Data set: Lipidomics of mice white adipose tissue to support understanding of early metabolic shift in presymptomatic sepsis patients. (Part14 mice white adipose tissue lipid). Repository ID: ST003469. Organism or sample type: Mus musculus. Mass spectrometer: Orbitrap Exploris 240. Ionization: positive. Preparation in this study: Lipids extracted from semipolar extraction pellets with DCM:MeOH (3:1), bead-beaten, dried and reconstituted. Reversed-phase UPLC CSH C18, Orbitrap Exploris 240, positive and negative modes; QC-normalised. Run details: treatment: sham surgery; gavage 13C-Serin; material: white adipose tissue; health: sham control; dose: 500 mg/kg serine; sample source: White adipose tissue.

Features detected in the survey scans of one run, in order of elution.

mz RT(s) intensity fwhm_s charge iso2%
856.736 916 7.8e5 11 1 -
749.606 917 1.0e6 5 1 -
800.715 917 9.8e5 19 1 -
814.730 917 7.3e5 12 1 -
758.667 918 3.3e6 22 1 -
763.622 918 1.3e6 7 1 -
964.773 918 1.1e6 5 1 23
779.596 918 7.5e5 7 1 31
1157.402 918 7.3e5 3 1 62
750.698 918 4.9e6 4 1 16
736.678 918 4.0e6 6 1 -
729.580 918 3.4e6 4 1 17
453.430 918 1.4e6 4 1 -
491.446 918 9.4e5 4 1 -
810.694 919 2.4e6 12 1 -
764.675 919 2.2e6 4 1 13
820.738 919 1.2e6 5 1 16
815.650 919 1.1e6 12 1 -
769.633 919 9.8e5 4 - -
678.676 920 1.4e6 4 1 -
866.760 920 9.3e5 7 1 20
668.619 920 6.8e5 4 1 -
854.722 920 1.8e6 7 1 -
910.787 920 7.4e5 7 1 -
776.713 921 3.6e6 8 1 -
762.697 921 3.0e6 9 1 -
755.595 921 2.6e6 7 1 20
796.682 921 1.5e6 5 1 -
801.637 922 7.2e5 5 1 -
852.745 922 7.2e5 7 1 -
770.667 922 3.6e6 5 1 -
775.622 922 2.0e6 5 1 -
812.710 922 1.1e6 7 1 -
791.597 922 9.0e5 5 1 -
1416.990 922 6.7e5 5 1 37
878.718 923 7.7e5 3 - -
826.729 923 7.5e5 7 1 -
834.699 924 1.6e6 5 1 -
839.654 924 9.2e5 4 1 -
751.622 924 6.7e5 11 - -
